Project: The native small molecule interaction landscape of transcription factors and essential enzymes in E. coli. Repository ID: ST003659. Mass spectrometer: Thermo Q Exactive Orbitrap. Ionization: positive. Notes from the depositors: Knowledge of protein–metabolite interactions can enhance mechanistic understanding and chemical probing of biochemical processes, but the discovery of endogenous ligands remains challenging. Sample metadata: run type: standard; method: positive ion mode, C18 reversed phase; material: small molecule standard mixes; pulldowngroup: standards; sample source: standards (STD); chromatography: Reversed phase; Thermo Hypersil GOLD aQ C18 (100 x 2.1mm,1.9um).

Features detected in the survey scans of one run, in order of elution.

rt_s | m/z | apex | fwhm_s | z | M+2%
226 | 486.863 | 3.8e4 | 5 | - | -
226 | 405.177 | 3.4e4 | 7 | - | -
226 | 205.123 | 2.9e4 | 9 | - | -
227 | 552.266 | 1.8e5 | 5 | 1 | -
227 | 291.159 | 1.2e5 | 5 | - | -
227 | 321.134 | 1.2e5 | 4 | - | -
227 | 191.107 | 6.4e4 | 8 | - | -
227 | 207.138 | 4.2e4 | 33 | - | -
227 | 197.081 | 3.6e4 | 8 | - | -
228 | 609.282 | 3.4e5 | 5 | 1 | -
228 | 428.134 | 3.2e5 | 168 | - | -
228 | 331.116 | 3.0e5 | 5 | 1 | -
228 | 319.063 | 1.3e5 | 5 | - | -
228 | 345.043 | 1.1e5 | 4 | - | -
228 | 347.081 | 1.1e5 | 5 | - | -
228 | 365.092 | 8.9e4 | 4 | - | -
228 | 317.212 | 8.6e4 | 4 | - | -
228 | 272.144 | 5.6e4 | 12 | - | -
228 | 309.134 | 4.6e4 | 5 | - | -
228 | 240.910 | 4.4e4 | 10 | - | -
228 | 453.158 | 3.9e4 | 9 | - | -
228 | 295.153 | 3.7e4 | 58 | - | -
228 | 190.964 | 2.9e4 | 7 | - | -
229 | 462.978 | 9.3e4 | 5 | - | -
229 | 180.139 | 8.6e4 | 4 | - | -
229 | 217.123 | 6.2e4 | 5 | - | -
229 | 327.089 | 5.7e4 | 21 | - | -
230 | 594.474 | 1.2e5 | 4 | 1 | -
230 | 231.160 | 8.9e4 | 5 | - | -
230 | 271.063 | 8.8e4 | 6 | - | -
230 | 401.218 | 7.0e4 | 7 | - | -
230 | 473.148 | 5.2e4 | 6 | - | -
230 | 153.128 | 4.6e4 | 10 | - | -
230 | 226.894 | 4.3e4 | 4 | - | -
230 | 169.122 | 4.2e4 | 19 | - | -
230 | 245.175 | 4.2e4 | 6 | - | -
230 | 259.063 | 4.1e4 | 9 | - | -
230 | 288.868 | 3.7e4 | 9 | - | -
230 | 198.855 | 3.1e4 | 6 | - | -
230 | 283.885 | 3.1e4 | 5 | - | -
230 | 451.143 | 2.9e4 | 7 | - | -
231 | 209.154 | 2.5e5 | 5 | - | -
231 | 213.146 | 2.0e5 | 5 | - | -
231 | 305.137 | 1.6e5 | 5 | - | -
231 | 283.154 | 1.4e5 | 5 | - | -
231 | 291.089 | 1.2e5 | 6 | - | -
231 | 383.079 | 9.8e4 | 5 | - | -
231 | 275.117 | 5.0e4 | 4 | - | -
231 | 274.852 | 5.0e4 | 10 | - | -
231 | 254.889 | 4.9e4 | 9 | - | -
231 | 480.279 | 4.3e4 | 4 | - | -
231 | 311.167 | 4.1e4 | 8 | - | -
231 | 369.100 | 3.6e4 | 10 | - | -
231 | 263.095 | 3.4e4 | 5 | - | -
232 | 177.055 | 3.4e5 | 4 | - | -
232 | 323.022 | 3.1e5 | 5 | - | -
232 | 245.079 | 1.4e5 | 4 | - | -
232 | 269.081 | 9.3e4 | 4 | - | -
232 | 337.074 | 4.3e4 | 15 | - | -
232 | 273.079 | 4.2e4 | 5 | - | -
233 | 289.072 | 3.7e5 | 8 | 1 | -
233 | 295.027 | 3.6e5 | 5 | - | -
233 | 163.075 | 3.2e5 | 5 | - | -
233 | 320.295 | 8.4e4 | 9 | - | -
233 | 362.840 | 4.0e4 | 8 | - | -
233 | 341.880 | 3.8e4 | 8 | - | -
233 | 301.110 | 3.8e4 | 8 | - | -
233 | 292.925 | 3.6e4 | 10 | - | -
234 | 230.890 | 2.2e5 | 6 | - | -
234 | 376.060 | 1.6e5 | 4 | - | -
234 | 291.016 | 1.6e5 | 4 | - | -
234 | 333.091 | 1.4e5 | 4 | - | -
234 | 504.951 | 1.4e5 | 4 | - | -
234 | 295.062 | 1.2e5 | 4 | - | -
234 | 160.973 | 1.1e5 | 4 | - | -
234 | 158.977 | 1.1e5 | 4 | - | -
234 | 309.079 | 7.6e4 | 6 | - | -
234 | 365.117 | 7.1e4 | 10 | - | -
234 | 432.050 | 6.2e4 | 4 | - | -
234 | 368.785 | 6.2e4 | 10 | - | -
234 | 244.866 | 6.0e4 | 5 | - | -
234 | 236.833 | 5.9e4 | 4 | - | -
234 | 296.844 | 4.8e4 | 7 | - | -
234 | 273.006 | 4.2e4 | 9 | - | -
234 | 389.052 | 4.1e4 | 4 | - | -
234 | 413.266 | 4.0e4 | 18 | - | -
234 | 272.917 | 3.5e4 | 7 | - | -
234 | 253.016 | 3.5e4 | 6 | - | -
234 | 154.956 | 3.5e4 | 10 | - | -
235 | 265.105 | 3.3e5 | 5 | - | -
235 | 199.075 | 3.1e5 | 4 | - | -
235 | 348.992 | 2.9e5 | 4 | - | -
235 | 437.035 | 2.7e5 | 4 | - | -
235 | 173.961 | 2.4e5 | 8 | - | -
235 | 226.180 | 2.3e5 | 6 | - | -
235 | 337.110 | 2.1e5 | 6 | - | -
235 | 400.024 | 1.9e5 | 4 | - | -
235 | 332.186 | 1.9e5 | 6 | 1 | -
235 | 189.091 | 1.9e5 | 4 | - | -
235 | 361.059 | 1.7e5 | 5 | - | -
235 | 351.084 | 1.6e5 | 5 | - | -
235 | 271.005 | 1.6e5 | 8 | - | -
235 | 351.101 | 1.5e5 | 4 | - | -
235 | 159.080 | 1.3e5 | 4 | - | -
235 | 216.077 | 1.2e5 | 4 | - | -
235 | 173.060 | 1.1e5 | 5 | - | -
235 | 345.082 | 1.1e5 | 4 | - | -
235 | 347.070 | 1.1e5 | 4 | - | -
235 | 363.017 | 1.0e5 | 4 | - | -
235 | 320.149 | 1.0e5 | 5 | - | -
235 | 372.066 | 9.8e4 | 4 | - | -
235 | 319.076 | 9.3e4 | 4 | - | -
235 | 429.026 | 8.5e4 | 4 | - | -
235 | 213.643 | 8.4e4 | 4 | - | -
235 | 341.105 | 8.2e4 | 21 | - | -
235 | 158.072 | 7.8e4 | 4 | - | -
235 | 305.032 | 7.4e4 | 4 | - | -
235 | 289.016 | 7.2e4 | 4 | - | -
235 | 347.042 | 7.2e4 | 4 | - | -
235 | 410.233 | 6.7e4 | 5 | - | -
235 | 399.091 | 6.5e4 | 4 | - | -
235 | 255.195 | 5.8e4 | 9 | - | -
235 | 268.860 | 5.8e4 | 5 | - | -
235 | 287.094 | 5.8e4 | 23 | - | -
235 | 310.860 | 5.6e4 | 7 | - | -
235 | 244.206 | 4.9e4 | 8 | - | -
235 | 233.117 | 4.8e4 | 16 | - | -
235 | 318.792 | 4.3e4 | 10 | - | -
235 | 429.184 | 4.2e4 | 5 | - | -
235 | 335.183 | 3.8e4 | 6 | - | -
235 | 360.183 | 3.6e4 | 5 | - | -
235 | 276.894 | 3.5e4 | 8 | - | -
235 | 273.042 | 3.5e4 | 6 | - | -
235 | 232.923 | 3.4e4 | 9 | - | -
235 | 304.942 | 3.4e4 | 14 | - | -
235 | 300.886 | 3.3e4 | 10 | - | -
235 | 425.215 | 2.8e4 | 6 | - | -
236 | 255.159 | 2.1e5 | 7 | - | -
236 | 638.302 | 1.3e5 | 5 | - | -
236 | 415.087 | 1.1e5 | 10 | - | -
236 | 355.121 | 6.0e4 | 24 | - | -
236 | 409.285 | 5.8e4 | 7 | - | -
236 | 355.084 | 5.5e4 | 9 | - | -
236 | 219.175 | 2.9e4 | 9 | - | -
236 | 344.270 | 2.9e4 | 8 | - | -
237 | 675.932 | 2.6e5 | 6 | 1 | -
237 | 301.074 | 9.3e4 | 7 | - | -
237 | 429.103 | 8.1e4 | 18 | - | -
237 | 228.196 | 8.0e4 | 4 | - | -
237 | 268.154 | 7.3e4 | 8 | - | -
237 | 165.128 | 5.2e4 | 24 | - | -
238 | 357.100 | 8.7e4 | 11 | - | -
238 | 429.137 | 8.3e4 | 129 | - | -
238 | 433.117 | 7.6e4 | 4 | - | -
238 | 362.217 | 4.9e4 | 11 | - | -
238 | 329.177 | 4.1e4 | 42 | - | -
239 | 279.032 | 3.7e5 | 5 | - | -
239 | 231.031 | 3.6e5 | 4 | - | -
239 | 396.967 | 3.1e5 | 4 | - | -
239 | 219.087 | 3.0e5 | 5 | - | -
239 | 495.078 | 2.9e5 | 3 | - | -
239 | 263.058 | 2.8e5 | 5 | - | -
239 | 386.938 | 2.7e5 | 5 | - | -
239 | 271.112 | 2.5e5 | 5 | - | -
239 | 415.233 | 2.3e5 | 6 | 1 | -
239 | 267.081 | 2.0e5 | 5 | - | -
239 | 191.037 | 2.0e5 | 5 | - | -
239 | 417.152 | 1.9e5 | 6 | - | -
239 | 379.176 | 1.9e5 | 3 | - | -
239 | 260.050 | 1.9e5 | 5 | - | -
239 | 185.005 | 1.9e5 | 4 | - | -
239 | 487.163 | 1.8e5 | 6 | 1 | -
239 | 253.101 | 1.8e5 | 4 | - | -
239 | 315.159 | 1.7e5 | 5 | - | -
239 | 376.961 | 1.7e5 | 5 | - | -
239 | 295.068 | 1.7e5 | 4 | - | -
239 | 274.029 | 1.6e5 | 5 | - | -
239 | 412.197 | 1.5e5 | 5 | - | -
239 | 368.928 | 1.5e5 | 5 | - | -
239 | 221.075 | 1.5e5 | 4 | - | -
239 | 250.040 | 1.5e5 | 5 | - | -
239 | 292.040 | 1.4e5 | 5 | - | -
239 | 287.076 | 1.4e5 | 5 | - | -
239 | 391.965 | 1.3e5 | 5 | - | -
239 | 395.996 | 1.3e5 | 5 | - | -
239 | 271.000 | 1.3e5 | 5 | - | -
239 | 255.032 | 1.1e5 | 5 | - | -
239 | 356.280 | 1.1e5 | 6 | - | -
239 | 253.075 | 1.1e5 | 4 | - | -
239 | 279.094 | 9.7e4 | 5 | - | -
239 | 388.935 | 9.2e4 | 5 | - | -
239 | 406.992 | 8.9e4 | 4 | - | -
239 | 193.032 | 8.7e4 | 5 | - | -
239 | 257.096 | 8.5e4 | 5 | - | -
239 | 285.128 | 8.4e4 | 4 | - | -
239 | 353.026 | 7.8e4 | 4 | - | -
239 | 427.014 | 7.4e4 | 6 | - | -
239 | 352.955 | 5.7e4 | 5 | - | -
239 | 339.089 | 5.4e4 | 6 | - | -
239 | 432.258 | 5.3e4 | 5 | - | -
239 | 496.928 | 5.3e4 | 4 | - | -
239 | 397.222 | 4.9e4 | 8 | - | -
239 | 318.300 | 4.3e4 | 5 | - | -
239 | 365.195 | 3.9e4 | 47 | - | -
239 | 371.228 | 3.7e4 | 28 | - | -
239 | 297.170 | 3.3e4 | 33 | - | -
239 | 341.196 | 2.8e4 | 12 | - | -
240 | 223.133 | 2.6e5 | 5 | - | -
240 | 153.128 | 2.0e5 | 9 | - | -
240 | 170.073 | 1.3e5 | 4 | - | -
240 | 169.065 | 6.6e4 | 4 | - | -
240 | 239.059 | 4.7e4 | 15 | - | -
241 | 225.149 | 3.5e5 | 6 | 1 | -
241 | 411.238 | 2.1e5 | 6 | - | -
241 | 429.249 | 2.1e5 | 4 | - | -
241 | 451.231 | 8.5e4 | 4 | - | -
241 | 443.164 | 8.2e4 | 4 | - | -
241 | 483.168 | 6.6e4 | 4 | - | -
241 | 303.196 | 3.0e4 | 12 | - | -
242 | 777.696 | 6.1e4 | 4 | - | -
242 | 240.196 | 5.5e4 | 4 | - | -
243 | 246.243 | 3.7e5 | 8 | 1 | -
243 | 198.186 | 3.0e5 | 5 | - | -
243 | 303.090 | 2.4e5 | 5 | - | -
243 | 179.107 | 2.0e5 | 13 | - | -
243 | 245.175 | 1.9e5 | 5 | - | -
243 | 285.078 | 1.8e5 | 9 | - | -
243 | 313.181 | 1.3e5 | 5 | - | -
243 | 724.340 | 1.2e5 | 5 | - | -
243 | 167.143 | 1.1e5 | 14 | - | -
243 | 253.143 | 1.0e5 | 13 | - | -
243 | 231.160 | 7.9e4 | 5 | - | -
243 | 275.164 | 7.4e4 | 32 | - | -
243 | 287.117 | 6.4e4 | 4 | - | -
243 | 267.068 | 5.3e4 | 4 | - | -
243 | 345.207 | 4.4e4 | 7 | - | -
243 | 311.167 | 3.8e4 | 5 | - | -
243 | 325.163 | 3.6e4 | 31 | - | -
243 | 413.267 | 2.8e4 | 6 | - | -
244 | 223.064 | 2.4e5 | 15 | - | -
244 | 301.217 | 1.8e5 | 4 | - | -
244 | 319.228 | 1.3e5 | 6 | - | -
244 | 338.197 | 4.0e4 | 6 | - | -
244 | 294.994 | 3.4e4 | 8 | - | -
244 | 224.063 | 3.4e4 | 11 | - | -
244 | 319.190 | 3.3e4 | 18 | - | -
244 | 226.894 | 2.9e4 | 6 | - | -
245 | 439.234 | 2.3e5 | 5 | - | -
245 | 347.186 | 1.1e5 | 5 | - | -
245 | 490.155 | 9.1e4 | 4 | - | -
245 | 309.170 | 8.5e4 | 16 | - | -
245 | 321.206 | 7.3e4 | 10 | - | -
245 | 457.244 | 6.4e4 | 6 | - | -
245 | 458.217 | 4.7e4 | 4 | - | -
245 | 178.123 | 3.6e4 | 6 | - | -
245 | 369.228 | 2.9e4 | 6 | - | -
246 | 436.235 | 3.0e5 | 7 | 1 | -
246 | 408.229 | 1.6e5 | 5 | - | -
246 | 327.009 | 1.3e5 | 4 | - | -
246 | 262.238 | 1.3e5 | 7 | - | -
246 | 235.133 | 1.3e5 | 10 | - | -
246 | 329.006 | 1.3e5 | 5 | - | -
246 | 283.191 | 1.2e5 | 11 | - | -
246 | 225.043 | 1.1e5 | 14 | - | -
246 | 418.225 | 9.5e4 | 5 | - | -
246 | 207.092 | 7.2e4 | 5 | - | -
246 | 251.001 | 6.7e4 | 6 | - | -
246 | 321.134 | 6.0e4 | 4 | - | -
246 | 305.174 | 4.2e4 | 27 | - | -
246 | 213.149 | 4.0e4 | 6 | - | -
246 | 177.993 | 3.1e4 | 27 | - | -
246 | 277.142 | 2.8e4 | 7 | - | -
247 | 202.217 | 2.2e5 | 6 | - | -
247 | 181.159 | 1.1e5 | 30 | - | -
247 | 241.142 | 1.1e5 | 6 | - | -
247 | 319.085 | 7.0e4 | 5 | - | -
247 | 368.262 | 6.7e4 | 6 | - | -
247 | 206.154 | 5.3e4 | 7 | - | -
247 | 227.023 | 4.0e4 | 14 | - | -
247 | 233.011 | 3.2e4 | 21 | - | -
248 | 255.065 | 3.0e5 | 6 | - | -
248 | 251.128 | 2.9e5 | 5 | - | -
248 | 267.196 | 2.0e5 | 12 | - | -
248 | 335.184 | 1.6e5 | 6 | - | -
248 | 237.080 | 1.2e5 | 16 | - | -
248 | 443.120 | 1.0e5 | 10 | - | -
248 | 369.135 | 7.5e4 | 10 | - | -
248 | 269.175 | 5.7e4 | 31 | - | -
248 | 457.322 | 5.5e4 | 4 | - | -
248 | 368.785 | 3.7e4 | 26 | - | -
248 | 367.275 | 3.3e4 | 9 | - | -
250 | 411.111 | 3.6e5 | 5 | 1 | -
250 | 536.213 | 3.5e5 | 4 | 1 | -
250 | 191.107 | 3.3e5 | 5 | - | -
250 | 518.202 | 3.2e5 | 4 | 1 | -
250 | 371.116 | 3.1e5 | 6 | 1 | -
250 | 181.122 | 2.7e5 | 6 | - | -
250 | 365.105 | 2.2e5 | 6 | - | -
250 | 700.155 | 2.1e5 | 4 | 1 | -
250 | 339.178 | 1.8e5 | 5 | - | -
250 | 367.121 | 1.6e5 | 12 | - | -
250 | 299.185 | 1.6e5 | 6 | - | -
250 | 367.143 | 1.6e5 | 4 | - | -
250 | 654.149 | 1.5e5 | 4 | - | -
250 | 558.219 | 1.4e5 | 4 | - | -
250 | 183.081 | 1.2e5 | 6 | - | -
250 | 627.253 | 1.2e5 | 4 | - | -
250 | 549.222 | 1.1e5 | 4 | - | -
250 | 378.213 | 1.1e5 | 10 | - | -
250 | 356.244 | 1.1e5 | 4 | - | -
250 | 293.047 | 1.0e5 | 4 | - | -
250 | 219.102 | 1.0e5 | 6 | - | -
250 | 171.138 | 9.0e4 | 10 | - | -
250 | 810.377 | 8.6e4 | 4 | - | -
250 | 690.126 | 8.3e4 | 4 | - | -
250 | 511.036 | 8.1e4 | 4 | - | -
250 | 401.082 | 7.9e4 | 4 | - | -
250 | 713.163 | 7.5e4 | 5 | - | -
250 | 163.112 | 7.3e4 | 12 | - | -
250 | 162.015 | 6.2e4 | 4 | - | -
250 | 395.137 | 5.9e4 | 4 | - | -
250 | 181.050 | 5.8e4 | 5 | - | -
250 | 553.214 | 5.1e4 | 4 | - | -
250 | 268.076 | 4.8e4 | 32 | - | -
250 | 297.207 | 4.7e4 | 26 | - | -
250 | 183.138 | 4.7e4 | 37 | - | -
250 | 241.038 | 4.4e4 | 13 | - | -
250 | 154.956 | 4.0e4 | 28 | - | -
250 | 177.091 | 4.0e4 | 27 | - | -
250 | 265.143 | 3.9e4 | 27 | - | -
250 | 249.149 | 3.9e4 | 30 | - | -
250 | 263.164 | 3.5e4 | 36 | - | -
250 | 278.929 | 3.4e4 | 7 | - | -
250 | 187.148 | 3.2e4 | 10 | - | -
251 | 317.173 | 3.1e5 | 5 | - | -
251 | 221.118 | 2.8e5 | 5 | - | -
251 | 319.136 | 2.5e5 | 3 | - | -
251 | 305.120 | 1.8e5 | 4 | - | -
251 | 500.305 | 1.7e5 | 4 | - | -
251 | 299.162 | 1.6e5 | 5 | - | -
251 | 517.332 | 1.3e5 | 4 | 1 | -
251 | 351.148 | 1.3e5 | 4 | - | -
251 | 595.227 | 1.2e5 | 4 | - | -
251 | 433.132 | 1.0e5 | 4 | - | -
251 | 355.189 | 8.6e4 | 9 | - | -
251 | 349.110 | 8.1e4 | 4 | - | -
251 | 377.106 | 7.7e4 | 4 | - | -
251 | 277.616 | 7.2e4 | 4 | - | -
251 | 175.112 | 6.3e4 | 11 | - | -
251 | 307.190 | 5.3e4 | 84 | - | -
251 | 179.143 | 4.8e4 | 51 | - | -
251 | 159.117 | 4.5e4 | 23 | - | -
251 | 299.222 | 4.2e4 | 24 | - | -
251 | 217.159 | 3.5e4 | 6 | - | -
251 | 363.217 | 3.5e4 | 26 | - | -
251 | 794.960 | 3.3e4 | 19 | - | -
251 | 272.295 | 3.3e4 | 6 | - | -
251 | 323.915 | 2.9e4 | 22 | - | -
251 | 206.191 | 2.9e4 | 6 | - | -
251 | 261.185 | 2.9e4 | 17 | - | -
252 | 227.201 | 2.5e5 | 8 | 1 | -
252 | 485.239 | 1.7e5 | 4 | - | -
252 | 311.092 | 1.5e5 | 4 | - | -
252 | 217.123 | 1.3e5 | 6 | - | -
252 | 249.079 | 1.2e5 | 5 | - | -
252 | 467.228 | 8.7e4 | 4 | - | -
252 | 219.138 | 8.3e4 | 8 | - | -
252 | 583.256 | 7.4e4 | 4 | - | -
252 | 323.185 | 4.8e4 | 49 | - | -
252 | 318.215 | 4.8e4 | 14 | - | -
252 | 205.123 | 4.8e4 | 35 | - | -
252 | 327.126 | 4.6e4 | 6 | - | -
252 | 443.232 | 4.5e4 | 12 | - | -
252 | 263.128 | 4.0e4 | 9 | - | -
252 | 423.202 | 3.8e4 | 7 | - | -
252 | 182.978 | 3.1e4 | 27 | - | -
252 | 383.244 | 2.9e4 | 27 | - | -
253 | 333.206 | 1.3e5 | 12 | - | -
253 | 215.071 | 7.7e4 | 5 | - | -
253 | 285.206 | 4.5e4 | 22 | - | -
253 | 316.174 | 4.5e4 | 5 | - | -
253 | 323.129 | 4.4e4 | 7 | - | -
253 | 274.852 | 3.8e4 | 27 | - | -
253 | 357.137 | 3.8e4 | 17 | - | -
253 | 337.200 | 3.7e4 | 41 | - | -
254 | 155.070 | 1.3e5 | 7 | - | -
254 | 291.196 | 1.0e5 | 11 | - | -
254 | 351.084 | 8.7e4 | 4 | - | -
254 | 286.144 | 7.0e4 | 6 | - | -
254 | 349.201 | 6.6e4 | 29 | - | -
254 | 257.118 | 4.1e4 | 4 | - | -
254 | 323.222 | 3.9e4 | 25 | - | -
254 | 173.133 | 2.8e4 | 10 | - | -
255 | 259.191 | 2.3e5 | 6 | - | -
255 | 317.105 | 1.9e5 | 10 | - | -
255 | 447.194 | 1.7e5 | 6 | 1 | 35
255 | 299.095 | 1.5e5 | 6 | - | -
255 | 331.121 | 1.3e5 | 7 | - | -
255 | 273.207 | 1.3e5 | 6 | - | -
255 | 291.113 | 1.2e5 | 4 | - | -
